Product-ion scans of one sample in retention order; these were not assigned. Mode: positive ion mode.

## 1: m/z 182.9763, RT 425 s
56.943 37
57.035 31
69.984 17
97.969 100
123.083 71

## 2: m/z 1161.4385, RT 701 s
78.042 9
81.033 8
145.061 12
167.071 25
173.058 90
190.063 12
205.085 100
217.086 47
279.095 8
330.112 16

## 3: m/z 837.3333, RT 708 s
145.067 27
158.045 35
167.067 63
173.057 100
205.083 27
217.086 63
235.093 34
323.123 29
330.105 22
356.130 29

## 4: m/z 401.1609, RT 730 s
107.043 44
141.062 43
145.061 38
167.081 38
217.090 100
229.093 73
247.095 60
293.081 48
336.130 42
351.131 45

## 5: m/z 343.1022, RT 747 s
69.034 14
81.074 14
85.025 16
95.046 20
96.057 17
107.044 10
126.053 9
140.046 18
155.076 35
181.047 100

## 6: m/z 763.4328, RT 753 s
57.032 24
69.035 16
83.046 35
87.040 100
89.059 97
111.046 24
113.057 37
133.085 93
144.065 32
177.114 29

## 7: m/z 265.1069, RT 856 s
71.049 100
71.095 8
105.850 24
105.875 9
114.012 10
127.110 45
153.127 73
175.105 38
178.885 12
202.059 46

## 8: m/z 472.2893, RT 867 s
73.030 58
86.062 15
87.044 12
89.059 100
102.062 10
109.062 8
133.085 21
133.124 5
187.066 36
307.143 26

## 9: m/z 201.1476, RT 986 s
57.072 91
85.063 56
101.025 11
101.060 7
109.069 5
130.084 66
131.082 100
145.098 20
145.124 6
169.070 5

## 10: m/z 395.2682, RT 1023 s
55.048 25
59.050 54
87.040 79
93.069 22
127.069 26
141.095 100
151.042 65
157.123 29
209.111 47
233.153 32

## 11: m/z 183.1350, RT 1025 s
64.928 30
67.056 36
69.074 50
73.026 54
83.048 52
83.091 72
97.966 16
123.079 100
147.117 69
155.084 66

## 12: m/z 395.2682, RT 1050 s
69.069 100
72.082 33
87.043 35
99.040 59
109.067 44
109.095 33
119.078 76
127.111 23
145.100 33
173.086 23

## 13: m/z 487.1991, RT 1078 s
55.019 100
72.058 56
89.056 61
97.103 53
114.087 46
131.051 61
157.085 48
175.033 45
177.048 58
178.057 66

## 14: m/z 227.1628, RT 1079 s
115.950 5
205.909 4
227.164 100

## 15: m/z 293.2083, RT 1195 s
57.070 100
81.037 59
109.106 10
109.951 18
110.145 19
158.074 34
163.113 23
191.144 21
207.884 10
260.118 18

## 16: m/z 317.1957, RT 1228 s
57.066 71
69.065 36
83.045 100
97.063 38
101.058 17
111.046 27
135.115 30
137.154 21
153.128 65
171.108 20

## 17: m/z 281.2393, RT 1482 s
67.059 17
71.086 42
81.071 20
97.064 28
109.095 18
123.124 20
125.058 18
139.073 100
149.132 28
163.100 18

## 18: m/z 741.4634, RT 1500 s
67.054 10
79.054 9
93.072 8
99.040 14
101.064 12
105.066 10
107.089 11
111.040 8
173.090 8
199.168 100

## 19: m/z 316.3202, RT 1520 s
57.071 2
70.065 20
88.074 23
106.087 33
296.965 2
297.006 1
298.316 17
316.319 100

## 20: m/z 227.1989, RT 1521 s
55.052 48
55.076 6
57.067 24
71.089 100
73.025 3
95.086 15
227.198 100

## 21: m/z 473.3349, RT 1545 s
57.069 66
67.053 18
69.030 31
71.078 16
81.070 15
87.042 13
89.061 79
95.081 32
126.054 28
227.204 100

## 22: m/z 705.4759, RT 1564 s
57.070 38
71.085 39
85.101 68
87.041 7
89.061 100
133.089 14
147.078 11
161.131 11
163.078 7
247.202 40

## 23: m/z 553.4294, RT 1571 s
55.056 27
57.065 33
71.084 100
73.031 49
89.059 82
89.087 17
133.087 10
136.119 11
171.134 21
285.111 14

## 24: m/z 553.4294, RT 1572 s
69.069 69
71.088 34
85.097 64
89.059 85
125.097 97
133.078 38
133.120 43
157.096 90
469.293 100
536.735 42

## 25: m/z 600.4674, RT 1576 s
57.068 24
59.048 34
71.082 32
73.060 22
85.101 41
89.056 100
99.119 11
111.041 14
149.128 14
299.945 8

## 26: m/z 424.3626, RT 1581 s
55.050 40
71.083 100
85.101 48
89.061 82
89.914 7
133.083 14
144.980 3
273.921 5
368.011 3
405.015 5

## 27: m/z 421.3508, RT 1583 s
57.071 84
71.083 38
86.091 44
86.121 8
89.062 100
103.071 13
129.014 18
189.856 15
237.253 27
259.295 14

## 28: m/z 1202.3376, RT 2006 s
73.044 100
147.062 20
180.822 17
207.030 44
221.083 78
222.073 19
281.055 14
324.985 22
326.953 14
356.071 30

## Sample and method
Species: Homo sapiens
Acquired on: 6530A Q-TOF LC/MS
Treatment: white petrolatum applied for 7 days
Material: skin swab
Extract: water:ethanol 50:50 swab
Study: Skin exposed to white petrolatum
Repository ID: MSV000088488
